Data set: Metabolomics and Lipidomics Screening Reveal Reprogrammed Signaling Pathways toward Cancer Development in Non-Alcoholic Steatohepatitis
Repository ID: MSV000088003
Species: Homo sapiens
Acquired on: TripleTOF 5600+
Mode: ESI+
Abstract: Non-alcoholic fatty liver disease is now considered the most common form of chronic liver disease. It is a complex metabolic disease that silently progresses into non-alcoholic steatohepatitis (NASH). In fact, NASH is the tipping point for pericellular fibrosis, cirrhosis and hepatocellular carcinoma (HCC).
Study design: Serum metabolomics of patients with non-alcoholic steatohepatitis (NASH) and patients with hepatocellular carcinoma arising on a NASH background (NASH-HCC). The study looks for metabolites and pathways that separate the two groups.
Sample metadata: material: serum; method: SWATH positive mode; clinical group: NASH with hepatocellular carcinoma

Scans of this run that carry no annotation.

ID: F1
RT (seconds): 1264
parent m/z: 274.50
#m/z;Int.
57.0686;3
67.0521;2
69.0683;2
81.0676;4
95.0842;4
107.0841;2
109.0989;2
119.0845;2
121.0264;4
121.1000;2
123.1160;1
131.0830;1
133.0978;1
135.1136;2
147.1137;1
149.0225;100
150.0253;12
161.0996;2
181.1248;1
193.1076;1
195.1379;1
201.0473;3
205.0864;7
233.1841;1
235.1859;2
245.2257;3
251.0516;2
251.1974;4
253.2151;2
254.2502;1
256.2992;4
257.3042;2
263.2377;2
270.2781;4
270.3126;1
271.2800;1

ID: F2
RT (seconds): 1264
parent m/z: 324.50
#m/z;Int.
57.0702;32
81.0694;30
91.0541;28
95.0851;42
107.0760;36
112.8952;37
121.0988;33
133.0990;50
135.1130;33
139.0006;65
147.0789;61
151.0965;100
157.0118;45
157.1026;28
163.0715;34
163.1468;29
253.2164;49
254.2319;39
263.2352;47
273.1830;31
277.2120;78
279.2294;39
281.2458;41
282.2490;33
285.2446;42
289.2753;26
299.2605;27
304.2983;72
305.1296;61
305.2525;35
307.2499;32
309.2435;41
310.2424;38
311.2552;34
319.2790;52
320.2900;29

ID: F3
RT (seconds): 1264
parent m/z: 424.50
#m/z;Int.
129.0159;21
133.0980;18
185.0788;28
273.0679;31
277.2147;23
313.2679;18
315.2648;16
333.2773;30
339.2638;17
347.2904;19
357.2763;58
359.2936;23
361.3073;22
375.2929;44
376.2929;20
377.3165;29
383.2947;16
385.3109;31
387.3154;40
389.3098;34
391.3173;19
397.3121;16
401.3154;29
403.3189;34
405.3304;48
407.3275;24
411.3241;23
413.2224;37
413.3053;100
414.3053;54
415.2790;75
415.3487;17
416.2793;17
417.2940;22
419.3157;25
421.3322;48

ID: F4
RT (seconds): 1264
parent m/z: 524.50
#m/z;Int.
223.1696;22
279.2324;25
281.0524;31
389.3399;28
455.3538;22
457.3677;36
465.3712;23
473.3643;49
475.3795;64
476.3837;32
477.3883;21
483.3819;23
491.3712;52
493.3897;67
494.3897;28
501.3936;98
502.3933;39
503.3150;100
504.3159;37
505.3294;93
506.3312;37
507.3495;74
508.3591;32
509.3764;73
510.3844;27
511.3342;25
511.3945;26
513.3549;51
515.3680;56
516.3633;23
517.3839;40
519.4030;81
520.4015;37
521.3243;21
521.4153;34

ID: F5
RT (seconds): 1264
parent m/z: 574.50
#m/z;Int.
279.2323;40
309.2785;30
371.2308;16
501.3904;19
517.3901;19
519.4062;27
521.4164;18
535.3951;23
537.4122;23
550.3538;22
550.6280;76
551.3570;42
551.6329;36
552.3553;24
553.3270;23
553.4058;20
555.3475;33
555.4315;16
557.3665;100
558.3702;34
559.3955;86
559.4681;39
560.4028;28
560.4751;22
561.2945;19
561.4012;36
561.4857;33
562.4194;28
563.3235;31
563.4112;24
567.2859;38
569.3007;41
570.2999;17
570.4564;33
571.3329;48
572.3286;21

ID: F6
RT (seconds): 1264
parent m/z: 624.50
#m/z;Int.
133.0860;21
279.2343;22
281.2501;26
309.2806;52
355.0717;43
415.2554;33
573.4486;23
589.4484;25
591.4564;23
601.3922;39
603.4106;74
604.3896;51
605.4054;53
606.4384;27
607.2501;38
607.4362;50
609.4542;52
610.1866;59
610.4537;22
611.1870;34
611.3267;40
612.1834;25
613.3293;61
613.4296;30
614.3356;24
614.4850;100
615.3408;24
615.4530;93
616.4487;41
617.4586;65
618.4571;29
619.3902;22
619.4849;80
620.4849;43
621.3986;25
621.4746;26

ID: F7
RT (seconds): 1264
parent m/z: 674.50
#m/z;Int.
133.0850;10
177.1111;9
184.0722;26
309.2782;25
429.0852;10
459.2747;20
650.4421;17
651.2846;15
651.4363;31
652.4360;15
653.4310;45
654.4399;19
655.4230;24
656.3991;11
657.4290;45
658.5121;100
659.4131;30
659.5131;26
660.4253;10
661.4050;16
661.4924;14
662.4282;15
663.4315;41
664.4280;35
665.4238;43
666.4359;16
667.3837;8
667.4385;15
668.4058;10
669.4088;21
670.4750;10
671.4215;21
672.4367;14

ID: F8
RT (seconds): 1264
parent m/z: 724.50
#m/z;Int.
133.0842;10
184.0726;98
185.0749;7
309.2779;24
503.3091;11
547.3257;6
682.4452;9
684.4564;6
685.4102;6
701.3970;16
701.5549;11
702.5392;66
703.4191;10
703.5690;100
704.5770;52
705.4615;6
705.5652;15
706.5326;7
707.4359;6
707.9693;8
708.4753;9
709.4247;8
710.4623;6
711.4775;13
714.4976;6
716.4819;19
716.9914;13
717.4789;8
718.5651;8
719.5734;14
720.5554;6
721.4818;9

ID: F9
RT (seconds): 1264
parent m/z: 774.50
#m/z;Int.
133.0849;14
184.0727;100
309.2770;78
310.2813;27
623.4996;12
751.4429;13
751.4979;16
751.9868;24
752.4836;38
752.9946;12
753.5193;18
754.5302;25
755.5015;17
756.5496;90
757.5491;61
758.5571;32
759.4120;13
759.5629;13
760.5038;78
760.5760;12
761.0034;57
761.5066;34
762.5067;16
764.5226;24
765.5262;12
766.5367;16
767.4992;63
768.4916;60
769.5026;29
770.5151;26
771.4865;17
772.5505;23
774.5109;40

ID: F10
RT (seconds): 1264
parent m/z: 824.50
#m/z;Int.
133.0864;16
184.0732;40
309.2797;93
310.2831;26
550.5241;16
568.5298;14
796.0269;25
796.5291;19
802.5461;25
803.5338;14
803.9601;13
804.5348;100
805.0387;66
805.5389;66
806.5718;96
807.5718;57
808.5784;35
810.5500;25
811.5209;29
812.5300;22
813.5549;25
814.5500;18
815.5245;30
816.5833;13
817.4736;13
818.0336;19
818.5179;74
819.5117;48
820.5266;33
821.5326;19

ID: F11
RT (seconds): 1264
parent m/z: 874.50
#m/z;Int.
309.2791;59
575.5019;13
577.5211;15
599.5112;24
600.4939;15
603.5303;29
604.5362;16
627.5397;19
850.5640;19
851.5609;14
852.5204;15
853.5314;27
854.5554;24
855.5525;67
856.5554;22
857.5845;14
858.5789;14
859.0329;15
859.5263;39
860.5301;22
861.5170;23
862.0588;20
862.5724;20
863.0554;24
863.5546;15
864.5552;20
868.5184;22
869.4973;75
869.9944;37
870.4726;29
870.5696;92
871.0685;100
871.5666;54
872.0668;16
872.4851;15
872.5803;19

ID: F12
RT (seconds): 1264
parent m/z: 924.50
#m/z;Int.
298.9856;22
309.2788;47
515.2485;24
627.5366;100
628.5355;44
629.5419;21
900.6639;25
901.5181;75
903.0477;48
904.0490;27
904.6000;26
905.5001;45
905.6345;40
906.0867;22
906.4677;32
906.5915;40
906.9805;23
907.2504;35
909.5818;36
910.5467;33
911.5714;26
912.5848;35
913.5125;87
914.0209;73
914.5168;45
914.6014;78
915.0298;37
915.1094;71
915.6211;65
916.6572;22
917.5962;36
920.6110;22
921.3819;23
921.5333;21
921.9892;21
922.6542;34

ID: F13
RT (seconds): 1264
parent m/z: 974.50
#m/z;Int.
503.3121;34
527.3093;27
529.3445;28
565.2719;30
579.3547;26
951.0779;24
951.5886;32
952.6309;38
954.6259;32
955.1257;30
957.5370;71
958.0442;90
958.5798;100
959.0530;28
959.1295;63
959.5442;28
959.6368;40
960.5654;29
962.6805;27
963.5110;35
964.5886;30
964.7095;65
965.4869;53
965.6856;39
966.6421;53
967.4267;37
967.6168;48
970.6711;54
971.6091;34
972.6384;34

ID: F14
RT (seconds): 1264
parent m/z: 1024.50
#m/z;Int.
527.3073;56
529.3088;67
541.2676;68
543.2709;54
545.3063;63
555.3235;56
563.2645;53
567.2792;73
587.2945;58
593.3019;49
595.3395;60
1001.6137;56
1001.6996;73
1002.5696;100
1002.6507;61
1003.0641;61
1003.5547;51
1003.6340;76
1004.5847;59
1004.9019;73
1005.5577;49
1005.6937;90
1006.7148;86
1008.4948;51
1012.0819;49
1012.6039;49
1013.6505;89
1015.6762;83
1016.6041;46
1017.4443;54
1018.7271;56
1019.6328;61
1020.6727;69
1021.6137;49
1022.6011;79

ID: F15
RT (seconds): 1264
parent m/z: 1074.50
#m/z;Int.
541.2733;41
567.3005;50
575.3686;43
591.2939;37
597.3586;57
599.3663;34
613.3228;39
615.3271;43
633.2672;41
649.2241;36
1042.5027;37
1053.5607;37
1053.6371;37
1054.6162;58
1055.6635;58
1056.5500;49
1056.6644;48
1057.6442;75
1058.6259;62
1058.7466;64
1062.6628;58
1062.7142;37
1063.7422;62
1064.5887;52
1065.5870;42
1066.7122;42
1066.8485;41
1067.6458;100
1068.7179;54
1069.2554;41
1069.5237;52
1069.6324;48
1069.9760;58
1070.6956;36
1071.6014;58
1072.6730;61

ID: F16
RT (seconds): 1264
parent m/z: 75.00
#m/z;Int.
51.0235;2
52.0344;2
53.0020;16
53.0371;3
54.0041;3
54.0419;2
55.0536;4
56.0493;2
57.0338;1
58.0647;3
58.8660;4
59.0491;100
60.0530;6
61.0292;14
65.0394;3
66.0478;2
68.0529;2
69.0458;13
70.0666;9
72.0444;2

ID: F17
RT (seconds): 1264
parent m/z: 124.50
#m/z;Int.
57.0705;8
58.0653;49
59.0493;100
59.0739;11
60.0508;9
61.0315;7
61.0657;8
65.0400;51
70.0663;12
72.0809;24
73.0640;38
77.0395;19
78.0353;11
79.0545;10
80.0260;7
80.0515;9
86.0640;10
91.0536;19
92.0512;17
93.0343;8
93.0635;23
95.0743;7
96.0787;8
103.0530;11
105.0709;9
106.0658;13
107.0688;16
108.0504;9
108.0806;20
109.0117;21
109.0714;11
118.0863;86
119.0929;14
121.0283;21
121.0967;14
122.0965;30

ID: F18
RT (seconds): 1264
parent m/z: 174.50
#m/z;Int.
55.0541;10
57.0711;9
65.0394;10
73.0666;11
77.0406;9
79.0557;13
91.0545;12
93.0662;12
102.0935;12
105.0725;16
107.0504;10
107.0835;16
112.8935;11
117.0648;16
118.0719;10
121.0938;10
123.0812;9
123.1157;15
130.0671;12
133.1015;10
135.0426;15
135.1036;21
149.0246;47
151.1141;8
152.1434;11
156.0773;10
157.0851;8
158.0968;20
158.1542;100
162.1084;11
163.0390;17
163.1305;14
169.1230;8
170.0990;9
171.1468;9
172.1032;8

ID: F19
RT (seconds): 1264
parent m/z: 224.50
#m/z;Int.
67.0539;14
77.0394;12
79.0543;13
81.0705;15
91.0545;22
93.0698;16
95.0857;13
105.0693;14
117.0673;12
119.0859;20
121.0269;17
121.1009;14
129.0701;15
131.0840;13
133.1005;15
135.1165;11
140.9999;13
145.1015;21
147.1171;13
149.0225;78
149.0944;11
159.0665;23
161.1343;12
163.1479;15
175.1458;15
177.1283;19
185.1041;10
205.1581;100
206.1616;16
207.0306;11
207.1732;15
208.0237;11
214.0824;12
219.1773;17
220.1816;35
222.1024;14

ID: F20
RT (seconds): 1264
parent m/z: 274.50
#m/z;Int.
55.0531;1
57.0685;4
67.0524;4
69.0688;2
71.0838;1
79.0521;2
81.0687;4
83.0844;2
93.0682;2
95.0841;5
107.0815;2
109.0998;2
121.0270;4
121.0986;2
123.1140;2
133.0990;2
135.1158;2
137.1327;2
147.1173;2
149.0233;100
149.1354;1
150.0261;9
161.1314;2
189.1635;1
201.0468;2
205.0869;6
207.1030;2
215.1858;1
245.2254;3
251.2014;4
254.2522;2
256.3029;6
263.2398;4
268.1743;1
269.2511;1
270.2769;4

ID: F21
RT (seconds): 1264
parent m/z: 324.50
#m/z;Int.
57.0706;33
69.0713;34
93.0696;31
95.0859;52
111.1175;51
112.8961;57
114.8936;30
133.0962;45
135.1141;31
139.0020;71
147.0818;52
149.1310;32
151.1001;42
157.0126;59
245.2250;36
253.2155;48
263.2377;32
269.1414;48
273.1801;33
277.2183;80
279.2333;39
281.2542;30
285.2490;45
289.2672;30
295.2684;43
304.3029;100
305.1315;94
305.2490;29
307.2547;36
309.2440;34
311.2590;30
312.3453;45
313.2763;39
315.2376;36
319.2801;70
321.2733;48

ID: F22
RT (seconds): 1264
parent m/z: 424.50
#m/z;Int.
129.0192;24
133.0981;21
185.0816;28
273.0719;40
277.2148;31
297.2482;20
313.2642;20
333.2832;29
339.2718;18
347.2948;22
357.2807;51
359.2979;22
361.3123;24
375.2956;65
376.3034;19
377.3159;33
383.2984;20
385.3115;50
387.3252;54
389.3222;31
391.3313;19
401.3179;47
403.3232;62
404.3329;17
405.3393;63
407.3215;26
413.2253;44
413.3071;100
414.2306;23
414.3079;51
415.2875;100
415.3617;17
416.2839;22
417.3045;21
419.3197;44
421.3394;48

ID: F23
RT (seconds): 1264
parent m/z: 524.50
#m/z;Int.
223.1707;22
279.2329;28
281.0542;29
377.2737;21
389.3432;33
439.3562;22
457.3709;37
473.3683;45
475.3871;54
476.3881;22
477.3914;21
483.3865;23
491.3757;49
493.3918;66
494.3944;25
499.3811;25
501.3938;99
502.3985;37
503.3170;100
504.3208;35
505.3328;87
506.3344;34
507.3537;82
508.3636;31
509.3822;62
510.3871;25
511.3960;46
513.3576;54
514.3602;20
515.3746;58
516.3782;23
517.3903;43
519.4063;92
520.4081;38
521.3238;21
521.4191;37

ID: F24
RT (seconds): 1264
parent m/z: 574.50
#m/z;Int.
133.0877;20
279.2347;66
309.2817;36
501.3936;33
503.4072;22
517.3956;20
519.4094;50
520.4109;20
521.4213;28
535.4015;35
537.4188;45
538.4191;20
550.3623;34
550.6304;96
551.3714;53
551.6352;49
552.3708;26
553.3360;33
555.3558;38
555.4328;23
557.3701;92
558.3771;45
559.3986;100
559.4684;51
560.4035;48
560.4728;23
561.4149;34
561.4891;39
562.4232;39
563.4241;25
567.2898;29
569.3052;55
570.4620;53
571.3349;53
571.4569;23
572.3464;24

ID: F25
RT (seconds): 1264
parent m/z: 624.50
#m/z;Int.
133.0877;21
281.2460;18
309.2820;51
355.0729;34
415.2557;34
591.4595;26
601.3955;32
601.4713;24
603.4105;40
603.5126;19
604.3926;50
605.4055;55
606.4293;35
607.2518;46
607.4404;39
608.2474;19
608.4419;24
609.3021;31
609.4487;32
610.1880;48
611.1853;33
611.3290;58
612.1824;26
612.3478;21
613.3313;72
613.4247;36
614.4825;100
615.3343;29
615.4649;86
616.4412;52
617.4567;66
618.4514;26
619.3666;18
619.4729;97
620.4823;34
621.4372;60

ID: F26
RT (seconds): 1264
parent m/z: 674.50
#m/z;Int.
133.0859;14
184.0733;29
309.2780;23
429.0910;15
459.2834;25
650.4343;15
651.2768;11
651.4468;21
652.4519;9
653.4336;42
654.4451;23
655.4114;22
656.4226;15
657.4299;29
658.5079;100
659.4176;20
659.5182;37
660.5100;14
661.4103;21
661.4802;9
662.4112;20
663.4337;45
664.4445;21
665.4288;35
666.4496;19
667.4497;11
669.3901;13
669.4426;10
670.4630;15
671.3663;9
671.4634;9

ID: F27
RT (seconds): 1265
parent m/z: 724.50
#m/z;Int.
133.0840;12
184.0724;94
185.0755;8
309.2770;26
310.2808;7
503.2972;13
682.4469;7
685.4747;6
701.4017;9
701.5565;13
702.5370;52
703.4303;13
703.5704;100
704.5742;57
705.4080;9
705.5736;19
706.5403;7
707.4734;8
708.4651;15
709.4592;9
711.4584;7
715.4338;6
715.5538;8
716.4770;16
716.5320;8
716.9789;12
717.4768;10
717.5742;7
718.5833;9
719.5654;16
720.5683;10
721.4780;9
722.4888;6

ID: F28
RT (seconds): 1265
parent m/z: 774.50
#m/z;Int.
133.0872;16
184.0751;100
309.2809;80
310.2847;23
751.4844;13
752.0007;24
752.5079;30
753.0149;11
753.4958;24
754.5435;26
755.5569;16
756.5592;90
757.5511;62
758.5640;34
759.4324;14
759.5756;12
760.5104;76
761.0129;46
761.5137;34
762.5789;11
764.5238;21
765.4989;17
766.6929;12
767.4891;60
768.5035;37
768.5667;21
769.5273;26
770.5200;15
770.9695;12
771.5044;17
772.5710;24

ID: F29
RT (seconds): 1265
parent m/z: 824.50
#m/z;Int.
133.0868;14
184.0733;44
309.2814;96
310.2851;24
787.5028;14
796.0264;21
796.5355;22
797.0364;13
802.5518;26
803.4554;25
803.5559;15
803.9654;15
804.5403;95
805.0340;72
805.5441;50
806.0441;15
806.5761;100
807.5681;68
808.5720;32
809.5291;20
810.5533;24
811.5284;38
812.5292;22
813.5528;13
814.5460;21
814.9930;14
815.5414;15
816.5561;32
817.5085;13
818.0302;25
818.5209;74
819.5292;40
820.5341;38
821.5414;20
822.5464;15

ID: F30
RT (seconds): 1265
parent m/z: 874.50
#m/z;Int.
309.2820;54
310.2858;12
577.5258;17
599.5057;29
603.5372;29
627.5320;20
816.4411;16
850.5616;18
852.5298;13
853.5621;14
854.5688;13
854.6290;15
855.5435;38
856.5491;49
857.5586;26
859.0369;23
859.5295;37
861.5237;36
862.0491;21
862.5535;21
863.0619;12
863.5746;27
866.5151;29
867.5776;26
868.5974;19
869.4866;55
869.5909;14
869.9949;31
870.4933;22
870.5704;100
871.0781;94
871.5815;49
872.5347;13
872.5911;14
874.5099;16

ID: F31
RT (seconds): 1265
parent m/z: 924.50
#m/z;Int.
309.2790;35
485.3125;18
525.2947;25
527.2781;21
529.3365;21
555.3583;22
627.5345;75
628.5479;40
887.5547;34
900.5663;28
901.5193;52
902.5293;23
903.5525;32
903.6154;21
904.5977;19
906.0480;27
906.4821;31
906.5911;42
907.4991;23
909.5615;52
910.5436;25
912.5051;20
912.6226;27
913.0285;28
913.5231;100
914.0226;85
914.5005;31
914.6023;63
915.0992;47
915.5135;18
915.5949;36
916.7004;20
917.5214;33
919.5886;27
920.5637;26
921.5181;29

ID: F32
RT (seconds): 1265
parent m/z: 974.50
#m/z;Int.
525.2934;43
527.2949;40
531.3251;53
545.3011;49
951.5294;39
951.5961;42
952.5059;37
954.5441;52
955.6482;40
956.5786;42
957.5408;100
958.0324;78
958.5522;86
958.6273;62
959.0448;58
959.1232;46
961.5568;43
963.4743;48
963.5676;30
964.4838;58
964.7092;93
965.4584;33
965.7349;33
966.5173;46
966.9814;38
967.6548;32
968.4506;31
968.5629;35
969.5965;32
969.6799;35
970.5845;41
970.6711;39
971.5834;34
972.1306;45
972.5114;64
972.6275;35

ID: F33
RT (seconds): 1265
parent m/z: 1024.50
#m/z;Int.
527.3036;32
531.3412;39
541.2711;61
547.3235;44
551.3028;55
567.2850;51
569.3099;46
575.3687;66
577.3846;43
597.3480;46
613.3232;30
635.3604;40
1001.5582;49
1003.3682;31
1003.6454;48
1007.4979;54
1007.6319;45
1008.6037;49
1009.6399;33
1012.6590;45
1014.5992;39
1015.6486;100
1016.4965;37
1016.6785;48
1017.6386;31
1020.6843;53
1021.5725;33
1021.6539;38
1022.5849;43

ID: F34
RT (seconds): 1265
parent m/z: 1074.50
#m/z;Int.
543.2751;45
553.3272;42
567.2836;44
569.2992;57
571.3231;41
597.3406;38
607.3098;54
611.3040;51
615.3274;72
1050.6953;93
1051.0151;49
1051.5641;40
1051.6787;100
1052.6986;40
1053.6124;67
1054.7947;40
1055.0250;44
1055.6995;44
1057.6111;45
1057.6693;51
1058.6672;54
1059.6416;92
1060.6848;45
1061.5835;71
1061.7262;74
1062.5813;45
1062.6454;40
1063.5731;54
1065.6088;56
1066.6724;81
1067.6643;70
1068.5605;65
1068.6970;47
1069.6628;72
1072.5463;45
1072.6130;56

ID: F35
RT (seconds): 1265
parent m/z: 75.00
#m/z;Int.
50.0155;3
51.0216;1
53.0023;11
53.0394;6
54.0045;2
55.0549;3
56.0502;2
58.0301;1
58.0662;2
59.0490;100
60.0516;10
60.0800;3
61.0290;11
65.0405;4
66.0478;1
67.0504;2
69.0449;12
70.0454;1
70.0650;3
73.0643;5

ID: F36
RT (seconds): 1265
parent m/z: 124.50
#m/z;Int.
53.0387;5
55.0574;7
57.0702;8
58.0657;44
59.0021;8
59.0499;100
59.0724;18
60.0508;14
61.0275;6
65.0383;39
70.0671;6
72.0819;15
73.0652;28
77.0401;18
79.0528;8
81.0714;9
91.0549;13
92.0530;10
93.0590;10
94.0649;5
95.0847;6
100.0759;8
103.0522;10
104.0582;8
106.0636;6
108.0802;12
109.0114;10
109.0808;11
114.0874;8
115.0466;9
116.0580;7
118.0870;76
120.0815;5
121.0294;37
121.0664;9
122.0962;21

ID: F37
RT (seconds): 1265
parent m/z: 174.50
#m/z;Int.
55.0540;8
57.0689;10
65.0370;8
67.0535;8
73.0661;8
79.0531;7
81.0682;8
91.0538;10
93.0702;8
102.0891;8
105.0687;9
107.0505;7
112.8934;8
115.0528;9
117.0598;7
120.0797;9
121.0269;10
123.1158;8
130.0634;9
133.0965;9
135.0420;20
135.1017;18
149.0213;42
149.1171;8
151.1100;15
156.0758;13
158.0954;18
158.1516;100
159.1561;12
161.1333;7
163.1247;21
167.0796;9
169.1199;14
170.0979;8
171.1001;13
172.0930;9

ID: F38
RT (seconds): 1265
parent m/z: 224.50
#m/z;Int.
57.0700;8
67.0548;13
69.0693;10
77.0397;10
79.0542;10
81.0697;11
91.0546;13
95.0871;11
105.0699;9
107.0859;12
109.1018;10
112.8962;10
119.0853;9
123.0803;8
129.0683;14
133.0988;16
140.9999;10
145.0999;13
149.0230;72
155.0718;9
158.0236;11
159.0648;16
161.1317;10
163.1467;16
177.0555;9
177.1255;12
189.1639;11
204.1392;8
205.1586;100
206.1595;13
207.0322;9
207.1654;20
215.1335;8
217.1069;18
219.1765;17
220.1804;47

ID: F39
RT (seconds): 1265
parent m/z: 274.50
#m/z;Int.
57.0700;4
67.0552;3
69.0708;2
81.0699;4
93.0702;1
95.0859;4
97.1009;2
107.0852;2
109.1015;2
121.0288;3
121.1027;2
123.1154;2
133.1037;2
135.1173;2
137.1325;2
147.1175;2
149.0242;100
150.0285;12
161.1347;1
171.1069;2
181.1212;1
189.1460;2
201.0516;3
205.0865;10
245.2298;2
251.1993;3
254.2562;2
255.1763;2
256.3014;5
259.0968;2
261.2200;2
263.2397;2
267.1887;2
268.2657;1
270.2783;4
270.3206;2

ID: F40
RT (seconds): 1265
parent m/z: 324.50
#m/z;Int.
57.0702;34
81.0695;28
91.0538;29
95.0861;39
98.9848;26
112.8969;29
133.1019;30
139.0035;81
147.0815;73
151.0985;57
157.0138;53
185.1344;25
199.1710;27
245.2263;35
253.2122;31
263.2378;25
273.1871;37
277.2219;45
283.1805;27
285.2473;36
289.2744;26
303.2572;29
304.3000;100
305.1311;71
305.2478;37
307.1298;27
308.1389;35
309.2355;28
311.2073;25
311.2637;27
312.3305;27
317.2506;33
319.2766;49
320.2875;27
321.1346;27
321.2444;31
